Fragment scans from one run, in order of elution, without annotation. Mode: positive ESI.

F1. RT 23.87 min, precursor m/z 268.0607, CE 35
strong (>30%): 212.165
medium (5-30%): 226.940 250.005 252.173
weak (<5%): 184.046 225.130 240.042 247.118

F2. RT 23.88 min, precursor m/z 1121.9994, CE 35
strong (>30%): 990.126
medium (5-30%): 778.223 877.593 878.215 879.040 890.084 969.942 991.142
weak (<5%): 666.121 765.996 779.184 790.239 858.125 1086.639 1100.882

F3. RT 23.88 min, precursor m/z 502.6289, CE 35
strong (>30%): 400.917 458.969 465.958 484.403 489.384
medium (5-30%): 353.047 411.139 436.314 450.212 456.532 461.937 468.129 474.790 485.112 488.435

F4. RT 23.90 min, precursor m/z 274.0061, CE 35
strong (>30%): 232.888 256.184
medium (5-30%): 145.065 149.142 161.028 171.162 203.148 213.274 228.277 245.784 250.769 255.256 262.021
weak (<5%): 108.847 130.847 136.872 137.859 142.924 188.863 199.068 201.122 229.288 245.049 246.941

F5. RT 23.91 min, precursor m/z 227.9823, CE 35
strong (>30%): 186.949
medium (5-30%): 210.051

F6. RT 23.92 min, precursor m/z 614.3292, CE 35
strong (>30%): 572.907 596.067 597.121
medium (5-30%): 289.193 567.923 570.823 574.065 577.939 579.767 589.810
weak (<5%): 552.134

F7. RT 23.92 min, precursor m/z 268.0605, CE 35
strong (>30%): 212.134
medium (5-30%): 227.015 250.021 252.260
weak (<5%): 239.916 249.162

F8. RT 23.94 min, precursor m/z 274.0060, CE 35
strong (>30%): 232.849 256.232
medium (5-30%): 198.149 200.956 245.812 246.841 250.901 262.092
weak (<5%): 122.842 163.072 173.033 186.099 200.249 211.094 244.225 252.854 262.909

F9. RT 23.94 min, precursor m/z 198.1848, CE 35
strong (>30%): 69.005 81.028 83.029 92.992 94.974 96.979 107.020 121.035 157.042
medium (5-30%): 67.022 70.955 72.037 78.929 85.067 86.019 96.092 100.074 109.102 109.992 111.045 114.009 125.158 128.153 134.952 139.114 141.984 163.197 180.039 181.066
weak (<5%): 57.999 98.102 99.031 123.133 161.111 170.105 175.117

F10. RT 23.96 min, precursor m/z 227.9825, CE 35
strong (>30%): 187.010
medium (5-30%): 210.061

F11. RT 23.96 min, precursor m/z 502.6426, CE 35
strong (>30%): 389.897 415.014 456.080 460.785 484.209 485.287 488.473 494.857
medium (5-30%): 230.941 266.046 366.959 405.338 439.272 469.868

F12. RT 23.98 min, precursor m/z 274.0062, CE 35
strong (>30%): 232.989 251.000 256.195
medium (5-30%): 172.202 175.146 187.171 207.188 226.935 228.026 230.802 232.082
weak (<5%): 95.128 99.919 148.968 168.893 171.155 178.016 199.006 204.944 211.976 215.106 237.847 243.049

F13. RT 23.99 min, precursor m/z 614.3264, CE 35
strong (>30%): 496.947 554.840 567.907 572.215 587.937 595.536 596.676 605.563 606.903
medium (5-30%): 220.949 225.223 276.958 289.333 467.080 521.252 570.510 573.012 593.697

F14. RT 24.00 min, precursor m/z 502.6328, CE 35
strong (>30%): 271.034 457.053 466.099 466.938 483.438 484.184 492.893
medium (5-30%): 329.920 410.487 446.969 459.113 484.883

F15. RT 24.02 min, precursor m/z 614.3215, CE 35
strong (>30%): 567.413 568.705 571.140 595.567
medium (5-30%): 470.004 521.462 572.890 584.999 596.811 597.431 599.853 603.957
weak (<5%): 571.878

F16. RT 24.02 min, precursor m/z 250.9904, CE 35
strong (>30%): 208.900 210.029 233.058
medium (5-30%): 136.004 175.085 180.160 192.942 195.114 207.111 226.815 227.931 234.913
weak (<5%): 106.945 117.159 181.098 191.197 205.085 222.771 224.888 229.979 233.869

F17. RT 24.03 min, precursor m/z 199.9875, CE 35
strong (>30%): 158.868
weak (<5%): 182.015

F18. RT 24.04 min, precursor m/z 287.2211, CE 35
strong (>30%): 225.092 246.003 268.927 271.036
medium (5-30%): 111.072 149.031 175.137 177.007 187.035 189.238 198.870 203.006 215.231 226.149 227.993 241.271 244.961 263.780 265.935 268.244 270.033 272.016 272.940 273.835 278.029
weak (<5%): 105.083 123.144 148.167 156.988 160.919 191.245 209.038 216.944 249.219 256.162 260.142

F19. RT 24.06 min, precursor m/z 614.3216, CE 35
strong (>30%): 475.972 524.033 569.452 570.810 572.794 593.723 599.055
medium (5-30%): 194.911 499.527 532.538 541.942 567.651

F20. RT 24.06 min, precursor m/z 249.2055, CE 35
strong (>30%): 173.133
medium (5-30%): 100.925 114.990 161.004 175.190 193.159 208.093 231.066
weak (<5%): 109.046 145.129 203.130 204.974 208.941 217.031 220.999 226.010 232.836

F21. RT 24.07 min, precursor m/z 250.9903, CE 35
strong (>30%): 208.981 209.978 232.935
medium (5-30%): 136.084 173.854 174.918 180.021 204.947 215.063 226.918 227.995 234.853
weak (<5%): 116.934 137.117 165.142 181.164 207.264 211.088 236.070

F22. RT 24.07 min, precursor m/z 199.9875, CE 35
strong (>30%): 158.896
weak (<5%): 111.062 182.057

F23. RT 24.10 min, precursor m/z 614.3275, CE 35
strong (>30%): 293.834 495.848 567.862 569.795 571.684 586.721 596.096 596.868
medium (5-30%): 356.165 526.715 533.638 570.951 572.513 576.109 604.741 605.653

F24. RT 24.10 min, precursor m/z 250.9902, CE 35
strong (>30%): 208.915 209.985 232.981
medium (5-30%): 117.057 136.089 175.055 180.123 181.227 226.804 227.884 235.066 250.990
weak (<5%): 135.165 137.146 149.098 192.988 205.166 206.994 221.039 236.004

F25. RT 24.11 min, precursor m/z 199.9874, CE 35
strong (>30%): 158.962
weak (<5%): 111.010 181.983

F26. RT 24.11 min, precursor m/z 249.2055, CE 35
strong (>30%): 114.882 173.050 231.012
medium (5-30%): 101.107 116.956 175.078 193.091 207.907
weak (<5%): 203.089 205.117 207.076 208.998 221.104

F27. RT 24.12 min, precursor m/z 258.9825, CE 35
strong (>30%): 217.880
medium (5-30%): 241.043
weak (<5%): 185.029 213.057 240.274

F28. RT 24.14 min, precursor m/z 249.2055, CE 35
strong (>30%): 114.970 173.084
medium (5-30%): 100.972 117.085 175.092 193.130 208.022 230.963 232.852
weak (<5%): 161.048 177.165 191.134 203.115 205.222 207.047 209.153 227.071

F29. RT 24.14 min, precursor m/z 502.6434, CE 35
strong (>30%): 368.972 415.323 457.101 461.248 483.852 485.238 487.807
medium (5-30%): 216.945 439.097 443.242 446.970 449.070 456.076 460.533 466.070 497.020

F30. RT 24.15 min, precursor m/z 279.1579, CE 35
strong (>30%): 204.934 237.872
medium (5-30%): 149.022 260.920
weak (<5%): 201.056 233.147 234.864 236.300

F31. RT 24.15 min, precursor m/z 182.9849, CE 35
strong (>30%): 141.834
weak (<5%): 165.019

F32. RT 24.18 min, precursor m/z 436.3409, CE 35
strong (>30%): 391.176
medium (5-30%): 149.024 418.001
weak (<5%): 260.051 279.203 314.978 394.748 412.150 427.930

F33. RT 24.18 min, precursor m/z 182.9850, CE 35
strong (>30%): 141.854

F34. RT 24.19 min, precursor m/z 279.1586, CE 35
strong (>30%): 148.997 204.805 238.005
medium (5-30%): 166.979 260.995
weak (<5%): 200.921 221.030 223.782 255.766

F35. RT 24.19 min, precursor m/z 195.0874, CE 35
strong (>30%): 138.053 176.882
medium (5-30%): 132.956 151.076
weak (<5%): 88.888 110.011 153.954 163.046

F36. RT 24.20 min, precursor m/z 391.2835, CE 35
strong (>30%): 148.957
medium (5-30%): 149.945 166.993 167.978 171.209 263.314 276.258 279.739 346.020 347.822 351.009 356.168 373.982 374.942
weak (<5%): 114.004 278.999 291.958 302.952 312.310 314.931 347.122 355.253 364.286 373.269 375.876

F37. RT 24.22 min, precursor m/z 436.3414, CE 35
strong (>30%): 391.033
medium (5-30%): 279.057 418.052
weak (<5%): 149.052 395.002 412.437

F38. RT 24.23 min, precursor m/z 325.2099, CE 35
strong (>30%): 268.153 269.163
weak (<5%): 212.136 213.123 307.056

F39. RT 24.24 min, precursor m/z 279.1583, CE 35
strong (>30%): 148.952 204.891 237.749
medium (5-30%): 166.972 260.991
weak (<5%): 201.127 232.950 235.114 236.118 250.763 263.115 270.131 270.825

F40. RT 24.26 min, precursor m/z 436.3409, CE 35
strong (>30%): 391.154
medium (5-30%): 149.059
weak (<5%): 394.733 413.081

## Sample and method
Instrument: LTQ-FT (Thermo Fisher Scientific)
Sample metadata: a blank or control run
Title: LC-MS analysis of parsley
